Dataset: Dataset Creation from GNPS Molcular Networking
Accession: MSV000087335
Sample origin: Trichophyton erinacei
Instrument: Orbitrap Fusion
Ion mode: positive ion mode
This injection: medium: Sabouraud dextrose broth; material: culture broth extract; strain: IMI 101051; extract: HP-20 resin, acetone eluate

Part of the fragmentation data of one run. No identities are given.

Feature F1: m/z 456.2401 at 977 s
"192.1421","8.5";"244.1310","26.9";"254.1281","49.7";"267.1771","16.0";"297.0641","14.1";
"325.2230","6.9";"330.1860","7.1";"339.1100","13.3";"340.2721","7.0";"357.1091","10.7";
"371.1590","19.2";"385.1230","35.1";"411.2131","9.5";"419.1920","7.2";"420.2631","10.8";
"437.2230","35.8";"438.2121","21.9";"439.1841","100.0"

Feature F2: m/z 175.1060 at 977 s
"105.0850","4.5";"119.1560","8.8";"133.1381","10.3";"142.0900","3.3";"147.0291","100.0";
"147.8591","9.5";"157.1141","15.8";"160.0631","5.6"

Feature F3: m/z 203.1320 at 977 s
"120.1151","2.0";"147.1070","9.8";"159.2041","2.1";"160.2071","19.7";"161.1311","100.0";
"162.1241","9.1";"175.1291","93.9";"176.0720","15.3";"185.1561","25.7";"186.1231","8.5";
"187.1040","4.7";"188.1031","4.0"

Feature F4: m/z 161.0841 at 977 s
"91.0140","6.0";"105.0870","34.0";"121.1260","3.9";"127.0650","2.3";"128.0561","4.8";
"131.0650","3.3";"131.8410","5.1";"133.0961","100.0";"143.1071","12.5";"145.0701","7.7";
"146.0801","21.7"

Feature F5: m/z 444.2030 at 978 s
"277.0611","12.1";"295.0231","45.5";"295.9960","12.2";"313.0670","100.0";"314.0361","20.6";
"331.0701","27.8";"384.1700","56.8";"385.1880","17.5";"397.1160","14.2";"398.1451","86.7";
"399.1341","29.0";"400.1581","18.8";"415.3430","15.1";"416.2260","25.9";"417.2090","11.9";
"425.2241","43.3";"426.1861","78.9";"427.1450","36.8"

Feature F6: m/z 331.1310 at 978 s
"213.1310","100.0";"213.9990","22.5";"239.0751","15.9";"241.0961","76.6";"242.0451","22.6";
"257.0511","27.1";"258.0461","25.0";"259.0230","41.1";"267.0271","61.7";"271.0381","35.5";
"277.0001","30.0";"283.1230","38.3";"285.0421","60.7";"286.1701","27.1";"295.0800","82.2";
"303.1390","40.2";"304.0981","21.1";"313.0521","62.3"

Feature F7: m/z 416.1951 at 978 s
"257.0040","9.7";"278.0601","25.3";"295.0340","12.1";"313.1230","21.0";"331.1311","18.2";
"338.1440","32.0";"339.0811","11.1";"368.0470","9.7";"371.1140","13.5";"372.1971","11.6";
"373.0540","13.8";"380.1161","29.9";"381.0051","16.7";"387.2220","11.3";"388.3371","12.9";
"397.2891","12.4";"398.1660","100.0";"399.1360","39.5"

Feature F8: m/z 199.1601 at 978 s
"67.9571","2.3";"86.0441","100.0";"87.0440","2.9";"131.0791","3.8";"136.1661","46.0";
"137.1380","3.3";"143.1481","15.4";"153.1571","37.1";"154.0991","23.8";"154.9480","2.7";
"157.0170","2.4";"170.0901","7.7";"171.1131","28.8";"172.1431","6.4";"181.1391","20.9";
"182.1210","6.5"

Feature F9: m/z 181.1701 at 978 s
"68.0401","5.1";"70.0180","14.7";"86.0991","56.5";"113.0981","15.4";"124.1291","3.9";
"125.0681","3.5";"136.1201","13.2";"153.1501","100.0";"154.1790","10.3";"155.0180","2.1";
"165.0911","5.3"

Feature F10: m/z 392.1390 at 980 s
"247.0581","3.5";"263.0880","72.4";"263.9771","14.8";"281.0781","7.1";"282.1351","2.7";
"291.0470","100.0";"292.0500","20.7";"309.0710","8.9";"330.0930","12.8";"331.2101","2.7";
"346.0540","7.0";"347.1471","3.8";"348.1641","10.4";"349.1261","3.3";"364.1771","5.0";
"373.0961","8.5";"374.1301","9.5";"375.1691","4.7"

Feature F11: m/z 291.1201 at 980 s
"247.0681","2.7";"263.0630","100.0";"264.0231","12.0";"281.0811","23.2";"282.0781","2.8"

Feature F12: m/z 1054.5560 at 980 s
"601.3240","6.6";"606.4171","5.2";"726.3600","7.0";"753.3850","7.1";"771.3450","8.0";
"839.3391","5.8";"866.4341","13.9";"884.4490","19.3";"885.3611","7.1";"923.3751","13.7";
"924.4330","10.5";"941.5161","25.4";"942.5121","10.6";"1009.5240","7.3";"1026.5381","36.7";
"1027.5260","27.6";"1036.4880","100.0";"1037.5000","65.2"

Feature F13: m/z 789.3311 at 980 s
"403.1871","3.7";"431.2861","5.3";"488.2211","9.1";"489.1591","3.3";"573.3461","27.3";
"574.3080","12.7";"583.3030","2.5";"601.2971","100.0";"602.3130","31.8"

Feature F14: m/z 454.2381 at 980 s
"313.2280","4.0";"341.2231","32.0";"342.2361","6.0";"352.1320","2.7";"409.3401","4.6";
"425.4761","2.0";"426.2691","100.0";"427.2780","31.8";"428.2010","2.8";"436.2811","5.6"

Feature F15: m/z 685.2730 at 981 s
"497.0211","12.4";"553.0470","13.1";"569.2240","17.3";"570.1091","17.2";"602.9620","12.2";
"622.4131","14.7";"638.4200","18.7";"639.1460","13.0";"640.1620","20.3";"641.2320","19.3";
"642.3000","13.6";"649.3651","18.7";"656.3271","27.6";"657.2660","59.8";"658.2751","13.6";
"666.2581","53.5";"667.2740","100.0";"668.2590","41.7"

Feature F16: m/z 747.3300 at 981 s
"436.2601","20.4";"558.4070","19.7";"577.2940","16.8";"617.3080","26.2";"632.2711","15.0";
"633.2420","14.6";"634.2941","35.4";"649.3790","38.0";"650.3691","50.8";"702.4581","29.1";
"703.1860","19.8";"711.2441","15.3";"718.4880","33.3";"719.2731","100.0";"720.2730","76.5";
"728.1981","62.7";"729.3630","72.4";"730.3260","58.4"

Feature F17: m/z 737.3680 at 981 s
"385.1551","25.7";"437.1850","12.5";"467.1920","94.0";"468.1581","14.0";"482.3411","21.7";
"522.2571","14.8";"550.2900","53.3";"551.3420","17.8";"606.3361","18.0";"623.2460","10.9";
"624.2430","13.9";"635.2930","12.5";"652.2791","32.9";"663.3060","43.4";"664.5101","12.1";
"718.4391","21.1";"719.3450","100.0";"720.3091","62.4"

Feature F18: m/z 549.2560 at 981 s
"266.0961","13.8";"353.2401","9.6";"379.1311","38.6";"380.0831","9.9";"381.1270","100.0";
"382.2740","15.0";"407.2900","7.0";"425.2310","17.0";"436.2050","48.6";"437.2090","42.8";
"464.1611","44.1";"465.1721","15.2";"478.1761","35.4";"480.3040","15.6";"521.2531","55.4";
"522.3251","43.2";"531.1690","7.5";"532.2610","20.8"

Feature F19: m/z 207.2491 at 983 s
"86.0690","18.6";"94.1081","67.1";"121.1491","6.5";"136.0691","100.0";"137.0411","10.5";
"138.0820","4.9";"139.1311","29.6";"151.0461","42.0";"151.8821","11.6";"162.1741","31.4";
"164.9921","6.1";"178.2160","10.9";"179.1271","49.7";"180.1191","7.0";"181.0721","45.2";
"189.1931","30.8";"190.1590","12.3";"192.0810","5.1"

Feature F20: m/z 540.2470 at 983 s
"280.1970","5.3";"285.0391","7.7";"370.1331","8.3";"398.1291","100.0";"399.1580","12.5";
"415.1721","11.5";"427.1041","34.9";"428.0991","7.2";"443.3481","25.5";"469.2240","7.0";
"494.3730","5.3";"495.2691","11.9";"511.2640","14.7";"512.3060","69.4";"513.4570","9.4";
"521.2101","14.0";"522.1750","24.5";"523.1971","6.6"

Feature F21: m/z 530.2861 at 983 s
"227.0410","10.1";"244.0841","9.9";"267.1730","8.5";"285.1360","9.2";"295.1081","31.5";
"298.0970","17.0";"338.2171","14.0";"366.1481","33.1";"399.1861","9.3";"411.4160","8.2";
"416.1821","19.5";"417.2701","37.0";"442.2711","7.6";"445.1490","96.1";"485.2751","31.3";
"486.0500","5.9";"513.2200","100.0";"514.2510","7.8"

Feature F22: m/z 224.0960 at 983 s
"167.0691","20.0";"167.9881","3.7";"185.1161","3.0";"195.0741","100.0";"196.0320","18.1";
"213.1321","15.6";"214.1161","2.8"

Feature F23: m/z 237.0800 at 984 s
"209.1001","100.0";"210.0471","11.1";"227.1021","28.3";"228.0391","2.8"

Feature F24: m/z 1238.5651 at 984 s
"638.3080","13.0";"711.4041","8.3";"729.3701","8.2";"827.4791","10.4";"842.4971","19.3";
"955.4200","13.9";"1012.4020","9.4";"1013.3890","8.6";"1050.4580","9.3";"1068.4880","16.6";
"1110.4141","8.7";"1125.3960","22.6";"1126.4930","13.7";"1210.6531","50.1";"1211.5691","38.9";
"1219.7900","8.3";"1220.5210","100.0";"1221.5421","64.1"

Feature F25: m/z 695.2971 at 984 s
"518.6631","24.3";"521.4711","15.9";"564.1860","15.5";"581.1730","12.8";"582.1541","15.5";
"583.1230","18.8";"598.1960","19.9";"605.2280","14.3";"606.2241","13.2";"613.4330","12.8";
"649.0350","20.3";"650.3521","29.8";"651.2621","18.5";"667.2010","30.9";"668.3640","15.1";
"676.1730","31.9";"677.3380","100.0";"678.3260","71.8"

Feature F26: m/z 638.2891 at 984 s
"284.9631","8.6";"356.2060","7.2";"412.2660","13.1";"478.1910","10.9";"496.5191","11.2";
"510.1910","7.9";"525.2130","8.0";"539.3141","8.0";"541.2720","7.7";"553.6280","8.0";
"566.4100","6.3";"567.2910","8.7";"592.3250","8.7";"602.4261","8.3";"610.2220","44.5";
"620.3281","100.0";"621.3401","9.0";"622.1910","9.4"

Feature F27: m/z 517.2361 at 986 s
"193.1591","8.9";"225.1110","9.0";"267.1591","49.8";"267.9301","9.1";"269.0330","9.6";
"293.1800","7.2";"325.1610","8.1";"343.1230","21.9";"367.2201","7.1";"385.1841","11.9";
"399.1951","7.5";"417.1451","8.0";"441.1320","12.4";"443.1711","27.2";"489.2161","7.9";
"498.2841","12.0";"499.2061","100.0";"500.1561","28.6"

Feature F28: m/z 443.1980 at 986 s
"131.9511","5.1";"175.1211","16.0";"193.1241","100.0";"219.0820","3.1";"225.0651","10.8";
"269.1431","26.3";"270.1731","2.7";"309.1141","15.4";"311.0401","2.7";"327.1011","28.0";
"328.1210","7.2";"367.1641","12.1";"385.1181","16.3";"386.1840","3.7";"399.2501","3.9";
"416.1660","3.3";"425.2341","39.9";"426.3881","8.5"

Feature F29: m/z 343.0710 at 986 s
"103.9870","3.9";"106.0900","24.9";"132.0741","43.5";"150.0340","11.4";"198.1730","3.9";
"205.9701","6.4";"206.9780","3.7";"207.9350","6.2";"224.0330","7.4";"225.1261","75.4";
"226.2700","4.1";"250.8441","3.4";"259.2010","3.5";"269.0710","100.0";"297.0640","4.2";
"299.0530","5.8";"325.1521","76.9";"334.4150","4.7"

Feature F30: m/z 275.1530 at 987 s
"147.1341","10.3";"177.0940","8.2";"215.0871","9.4";"216.0951","12.3";"217.2000","8.0";
"229.0940","14.0";"229.9860","7.5";"232.2310","9.0";"233.1861","10.3";"234.1291","7.3";
"239.0951","8.1";"246.1981","25.2";"247.1451","100.0";"248.1120","28.5";"256.0170","16.8";
"257.1141","56.7";"258.0491","12.9";"259.1140","10.1"

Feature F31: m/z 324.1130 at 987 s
"167.0581","67.0";"168.0850","8.2";"185.1431","12.6";"195.0081","100.0";"195.9911","18.9";
"213.0701","43.1";"214.0520","9.5";"253.0461","8.3";"277.2150","4.4";"278.2471","3.1";
"280.1660","3.9";"281.0520","2.8";"282.2620","3.5";"295.1461","7.3";"296.1651","23.8";
"297.0811","10.5";"305.2250","9.2";"306.1681","7.3"

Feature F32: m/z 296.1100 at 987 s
"167.0241","8.0";"185.0381","2.0";"194.1541","2.3";"195.0501","31.9";"196.0481","8.3";
"212.0581","100.0";"213.0921","31.9";"214.1811","2.8";"225.1291","2.2";"250.1401","3.9";
"253.1051","8.9";"269.0000","2.3";"278.1111","30.8";"279.0441","6.5"

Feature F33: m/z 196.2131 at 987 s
"70.0941","22.2";"84.0351","100.0";"85.0371","4.3";"122.0811","2.5";"127.1360","3.3";
"139.1341","8.1";"140.0971","4.9";"151.1121","11.8";"154.0050","3.0";"167.1360","3.3";
"168.0700","4.5";"169.1641","4.5";"179.9721","2.9"

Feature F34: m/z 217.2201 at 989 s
"107.1301","12.9";"109.1051","11.6";"111.1151","16.6";"119.1371","6.4";"131.0641","8.5";
"133.1661","12.6";"143.1330","9.1";"145.1160","55.6";"147.1081","85.0";"157.0651","20.9";
"159.1261","95.1";"161.0961","16.6";"171.0761","7.0";"173.1401","32.1";"175.0761","48.8";
"189.2141","63.4";"199.1561","100.0";"200.1161","12.0"

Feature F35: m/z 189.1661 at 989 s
"81.0461","6.8";"83.0951","3.3";"92.9990","2.9";"105.1210","13.5";"107.0851","9.4";
"109.0941","9.7";"119.1081","60.5";"121.0850","4.9";"133.1541","96.1";"146.1191","2.5";
"147.1411","100.0";"160.1211","2.3";"161.1491","47.5";"162.0661","2.4";"171.0820","2.0"

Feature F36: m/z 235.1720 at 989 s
"107.0711","5.3";"109.1431","27.2";"121.1150","4.1";"127.0971","5.4";"145.0611","13.7";
"147.0941","32.9";"149.1251","7.4";"159.1641","6.4";"165.1121","11.9";"175.1781","22.6";
"179.1231","5.3";"189.2201","26.5";"191.2271","9.9";"193.2071","35.8";"199.1361","11.7";
"207.2081","6.8";"217.1850","100.0";"218.1471","5.0"

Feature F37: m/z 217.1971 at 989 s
"119.0690","7.2";"131.0400","19.0";"135.1420","5.6";"143.0230","5.4";"145.0731","100.0";
"145.9031","13.8";"147.1171","68.4";"148.1271","5.0";"157.0961","23.0";"159.1661","92.9";
"160.1281","5.0";"161.1761","16.7";"173.1360","25.4";"175.1941","48.2";"187.1681","8.6";
"189.1321","50.6";"199.1121","66.0";"200.1291","13.1"

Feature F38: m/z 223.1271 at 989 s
"138.0631","3.7";"167.0501","79.4";"168.0331","3.8";"168.9960","2.2";"177.9860","6.7";
"185.0510","11.0";"195.0301","100.0";"196.0511","16.5";"205.0881","7.7";"206.1981","11.2";
"207.1651","3.7";"209.1710","2.2";"213.0751","16.0"

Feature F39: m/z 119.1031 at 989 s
"79.0541","3.2";"91.0491","100.0";"93.0970","3.0";"103.1231","2.2"

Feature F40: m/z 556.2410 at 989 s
"227.0591","42.9";"296.1371","43.9";"313.1221","9.5";"330.2411","17.9";"396.2151","9.2";
"414.1931","12.7";"425.1870","15.5";"427.1790","10.0";"443.2360","21.5";"459.1501","9.9";
"510.2810","23.1";"511.2391","22.6";"512.2361","9.4";"528.2791","100.0";"529.2430","32.6";
"537.1721","17.6";"538.2551","97.3";"539.2341","33.9"

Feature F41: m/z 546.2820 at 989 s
"227.1350","36.8";"295.2100","55.3";"296.1411","20.3";"314.1141","16.0";"382.1731","56.4";
"398.1081","17.9";"415.2141","20.2";"432.1471","21.5";"433.2251","33.0";"443.2730","69.7";
"444.2401","15.4";"461.1520","72.4";"501.2610","57.1";"502.2541","18.5";"511.2030","18.6";
"528.3320","30.7";"529.1970","100.0";"530.1891","38.2"

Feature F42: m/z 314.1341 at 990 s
"120.0220","4.4";"166.9830","4.6";"171.0741","4.4";"185.1021","2.9";"199.0571","12.1";
"209.2401","20.4";"217.0671","57.6";"217.9410","6.7";"223.0271","5.2";"227.1321","24.1";
"228.1430","7.9";"257.0400","3.0";"267.9160","4.5";"285.2491","22.5";"286.1730","10.2";
"296.0970","100.0";"297.0251","9.5";"311.1200","3.4"

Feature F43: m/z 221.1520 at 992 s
"86.1211","16.9";"122.0871","100.0";"123.0241","8.0";"126.1381","10.7";"136.0011","54.6";
"136.8591","3.8";"153.0910","22.6";"154.0951","7.0";"165.0351","37.1";"166.0521","5.9";
"167.0731","16.8";"179.1420","4.2";"185.0990","4.6";"193.1411","12.9";"194.1040","3.4";
"195.0301","4.8";"203.1531","19.1";"204.2210","5.3"

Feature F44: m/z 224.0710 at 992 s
"132.1420","2.3";"138.1261","2.2";"153.0181","29.1";"153.9651","2.4";"167.0711","100.0";
"168.0111","13.9";"168.9521","3.6";"185.0210","17.7";"186.0271","4.0";"195.0391","59.0";
"196.0611","8.4";"205.0981","9.3";"206.1191","17.3";"207.0860","3.6";"213.1321","4.8"

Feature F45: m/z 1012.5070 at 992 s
"564.2801","3.6";"601.2731","4.7";"743.4330","3.4";"753.4020","4.7";"771.3961","4.2";
"797.3860","7.2";"842.3780","5.2";"881.4210","9.0";"884.4590","11.3";"885.4330","4.5";
"899.4380","15.0";"900.4620","5.6";"910.4200","5.3";"967.5010","4.5";"984.4791","20.4";
"985.5021","8.5";"994.4481","100.0";"995.4650","45.6"

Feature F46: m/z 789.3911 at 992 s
"318.1490","3.0";"403.1660","3.2";"431.1900","6.3";"460.2550","2.2";"488.1920","9.6";
"489.2961","3.0";"573.2980","41.0";"574.2581","12.2";"583.3201","6.8";"584.3251","3.4";
"601.2671","100.0";"602.2701","26.9";"771.3171","2.9"

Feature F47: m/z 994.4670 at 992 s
"476.3881","20.5";"547.3171","16.7";"637.3290","17.6";"676.3721","18.3";"677.4850","16.3";
"807.3110","16.1";"824.3840","14.5";"866.3301","17.8";"881.4561","41.8";"882.4271","17.0";
"923.4850","16.3";"948.3661","13.6";"951.3641","16.6";"958.4250","19.3";"966.4761","76.1";
"967.4421","38.7";"976.4611","100.0";"977.5140","66.4"

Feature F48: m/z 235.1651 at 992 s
"107.1201","7.0";"121.0491","4.6";"125.1691","5.8";"135.0890","4.2";"145.1411","13.8";
"149.0821","6.1";"159.0461","3.7";"165.0511","7.2";"175.1190","20.4";"179.1640","5.3";
"189.2220","21.4";"191.0760","7.7";"193.1451","39.7";"194.0041","3.7";"199.2120","11.5";
"207.0911","7.6";"217.1721","100.0";"218.1371","4.4"

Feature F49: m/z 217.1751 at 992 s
"93.8700","5.2";"109.1270","8.8";"111.0221","5.7";"123.1581","9.0";"131.0570","12.3";
"133.0771","11.9";"145.1061","100.0";"145.9821","14.2";"147.0521","53.0";"157.0421","13.9";
"159.1201","59.3";"161.0881","21.3";"171.1811","13.0";"173.0750","34.3";"175.1051","42.4";
"189.1571","80.9";"199.1050","79.6";"200.0490","12.0"

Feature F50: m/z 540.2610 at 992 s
"285.1550","11.0";"341.1650","10.1";"398.1481","100.0";"399.1790","19.7";"408.0951","10.5";
"415.2150","13.8";"427.1131","34.3";"443.1400","20.6";"478.3981","9.6";"494.4611","16.9";
"495.2440","17.3";"496.2510","9.9";"511.3300","19.2";"512.2421","68.4";"513.3021","24.6";
"521.1071","23.7";"522.2540","48.3";"523.2360","18.5"

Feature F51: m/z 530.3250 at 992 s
"244.1041","12.4";"267.0220","13.0";"269.0581","13.2";"295.2691","26.5";"298.1911","18.8";
"338.0990","19.8";"366.1500","11.2";"399.1171","9.9";"411.2320","13.0";"416.1490","21.9";
"417.2480","48.2";"418.2220","16.5";"445.1331","74.2";"446.1490","14.2";"485.2740","13.9";
"512.1010","27.1";"513.2220","100.0";"514.2090","29.9"

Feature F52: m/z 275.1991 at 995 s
"135.0670","10.7";"143.0401","25.2";"147.0800","20.9";"153.0861","17.6";"159.1260","10.5";
"171.0601","19.5";"171.9591","15.7";"205.0800","10.6";"211.1591","15.4";"229.0790","26.1";
"240.9440","10.7";"247.1601","100.0";"248.0950","14.0";"257.1911","65.8";"258.1120","20.2";
"259.1070","17.3";"260.9870","10.2";"264.9790","15.9"

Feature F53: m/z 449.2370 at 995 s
"143.1241","3.1";"171.0601","26.0";"172.0410","2.1";"205.1000","4.3";"279.1551","95.5";
"280.1770","11.0";"290.1251","6.5";"291.1910","2.7";"318.1690","100.0";"319.1341","15.6";
"336.2510","17.0";"337.1600","4.0";"346.2740","2.7";"403.1551","19.0";"404.1431","3.2";
"431.1951","22.4";"432.1681","6.8"

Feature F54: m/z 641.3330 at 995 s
"290.2350","2.9";"318.1320","4.6";"324.2391","11.8";"494.2760","22.9";"613.3240","100.0";
"614.3171","8.7"

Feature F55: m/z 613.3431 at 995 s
"183.0760","9.3";"211.1511","14.6";"290.2041","59.0";"291.2111","9.7";"296.1920","8.4";
"324.1660","68.5";"325.1081","14.9";"403.2570","6.1";"404.2761","2.1";"426.2951","17.9";
"427.2040","2.1";"437.4030","7.2";"494.2751","100.0";"495.2551","31.6";"500.1040","2.0"

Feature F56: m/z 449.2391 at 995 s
"143.0781","4.4";"171.0321","20.0";"172.0931","2.2";"205.1060","3.9";"233.2430","3.1";
"279.1811","85.4";"280.0921","13.9";"290.0891","5.1";"318.1451","100.0";"319.1820","16.0";
"336.1891","17.7";"337.1320","2.2";"346.2141","3.2";"403.2151","14.9";"404.2440","4.3";
"431.2300","16.3";"432.1591","3.3"

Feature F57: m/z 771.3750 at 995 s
"376.1750","2.8";"454.1520","2.1";"488.2350","4.9";"601.2111","5.1";"602.3441","4.2";
"625.3130","3.8";"630.4531","2.2";"640.3791","5.6";"641.3141","3.2";"658.2610","12.1";
"659.4891","4.1";"669.3611","2.4";"726.4640","5.2";"735.4371","3.9";"743.3990","42.9";
"744.3980","10.9";"753.3961","100.0";"754.4110","31.9"

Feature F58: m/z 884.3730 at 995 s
"494.3641","14.3";"600.4510","11.0";"601.4070","11.9";"606.3430","30.1";"667.3221","25.3";
"668.2391","16.1";"669.2870","19.3";"714.3260","11.6";"753.3990","12.9";"771.3240","23.7";
"826.3890","27.3";"827.3230","13.5";"839.3600","10.7";"840.4010","13.5";"856.5071","45.8";
"865.2791","33.3";"866.3461","100.0";"867.4651","24.2"

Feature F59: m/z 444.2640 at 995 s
"295.0641","17.4";"313.1520","30.6";"314.0661","6.1";"330.1351","3.1";"331.1031","5.9";
"332.2090","5.2";"378.2431","8.0";"384.1801","13.6";"385.1500","4.9";"390.2370","3.2";
"398.1631","16.8";"399.1380","5.5";"400.1660","3.8";"407.2671","4.9";"408.2420","7.5";
"425.2870","21.4";"426.2710","100.0";"427.2191","26.9"

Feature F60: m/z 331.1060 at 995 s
"203.1081","20.9";"213.0221","100.0";"213.9621","20.7";"239.0511","22.8";"241.0361","81.6";
"242.0511","26.3";"257.0540","33.9";"258.0280","22.5";"259.0601","37.6";"267.0481","61.5";
"271.0821","30.0";"271.9310","18.4";"277.0101","27.8";"283.0450","39.4";"284.1320","19.3";
"285.1031","64.9";"295.1511","81.8";"313.0760","55.9"
